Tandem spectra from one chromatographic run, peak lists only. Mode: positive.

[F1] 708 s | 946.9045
n	Mass	Abund
1	369.3548	4
2	603.5320	17
3	621.6157	20
4	647.6327	100
5	649.6433	3
6	673.5900	4
7	673.6478	37
8	675.6667	22
9	929.8887	11

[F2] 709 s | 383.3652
n	Mass	Abund
1	95.0834	4
2	102.1286	3
3	187.1451	3
4	189.1600	4
5	207.2138	3
6	257.2267	4
7	259.2373	3
8	271.2480	3
9	301.1405	94
10	301.2915	13
11	313.2890	8
12	327.3036	3
13	383.3645	100

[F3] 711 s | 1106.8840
n	Mass	Abund
1	1021.9123	86
2	1024.9111	7
3	1048.9364	7
4	1062.9143	3
5	1089.9778	6
6	1106.8896	100

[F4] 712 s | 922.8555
n	Mass	Abund
1	367.3346	3
2	621.5647	4
3	623.5748	100
4	649.5904	55
5	922.8571	80

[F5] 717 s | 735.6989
n	Mass	Abund
1	163.1513	1
2	184.0700	2
3	203.1838	1
4	207.2067	1
5	215.1804	1
6	219.2124	1
7	243.2060	1
8	259.2413	1
9	287.2751	1
10	349.3470	1
11	367.3563	4
12	369.3527	26
13	447.4241	5
14	473.4501	1
15	569.5301	1
16	609.5745	1
17	623.5615	1
18	735.6979	100

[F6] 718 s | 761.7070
n	Mass	Abund
1	184.0730	33
2	185.0771	6
3	193.1946	2
4	203.1815	2
5	243.2148	2
6	259.2442	1
7	273.2594	2
8	287.2634	1
9	299.2826	2
10	367.3247	5
11	367.3513	3
12	369.3490	13
13	369.3738	2
14	395.3666	2
15	473.4326	6
16	485.4298	2
17	539.4796	1
18	621.5664	2
19	635.5640	1
20	761.7167	100

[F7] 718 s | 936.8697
n	Mass	Abund
1	369.3505	7
2	551.5103	6
3	623.5754	7
4	626.5004	4
5	637.5914	80
6	649.5942	100
7	654.5517	6
8	663.6092	10
9	919.7671	4
10	919.8448	5
11	933.8203	7

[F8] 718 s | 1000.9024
n	Mass	Abund
1	621.5720	2
2	623.5791	5
3	649.5912	10
4	673.5986	4
5	677.6227	3
6	701.6200	61
7	1000.9061	100

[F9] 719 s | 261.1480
n	Mass	Abund
1	54.9858	13
2	94.0711	12
3	98.9787	100
4	99.9763	12
5	139.9931	21
6	140.0040	14
7	141.0044	14
8	158.9940	8
9	159.0283	23
10	160.0368	23
11	177.0946	32
12	200.0203	13
13	201.0540	25
14	201.0624	8
15	220.0655	9
16	242.9820	56

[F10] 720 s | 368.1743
n	Mass	Abund
1	88.1128	100
2	89.1157	52
3	90.1200	9
4	149.1403	4
5	199.9604	4
6	258.2282	4
7	323.3059	5
8	368.1693	8

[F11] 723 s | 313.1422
n	Mass	Abund
1	91.0552	68
2	149.0236	100
3	205.0853	30
4	211.1059	4
5	226.9874	4
6	239.0730	3
7	269.0382	7
8	281.2414	3
9	296.1938	6
10	313.1437	42

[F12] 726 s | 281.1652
n	Mass	Abund
1	121.0283	4
2	122.0315	3
3	123.0333	3
4	149.0224	58
5	150.0261	81
6	151.0278	100
7	205.0847	4
8	206.0882	7
9	207.0905	19
10	281.1645	28

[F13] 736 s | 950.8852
n	Mass	Abund
1	367.3334	2
2	623.5726	14
3	649.5899	52
4	651.6056	58
5	677.6166	4
6	950.8858	100

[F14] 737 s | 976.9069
n	Mass	Abund
1	621.5630	7
2	623.5729	6
3	649.5906	53
4	651.6057	10
5	675.6069	7
6	677.6210	26
7	703.6456	2
8	976.8976	100

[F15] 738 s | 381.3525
n	Mass	Abund
1	102.1281	100
2	103.1309	44
3	299.2737	4
4	381.3509	31

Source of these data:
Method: positive mode QTOF lipidomics
Run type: pooled QC
Data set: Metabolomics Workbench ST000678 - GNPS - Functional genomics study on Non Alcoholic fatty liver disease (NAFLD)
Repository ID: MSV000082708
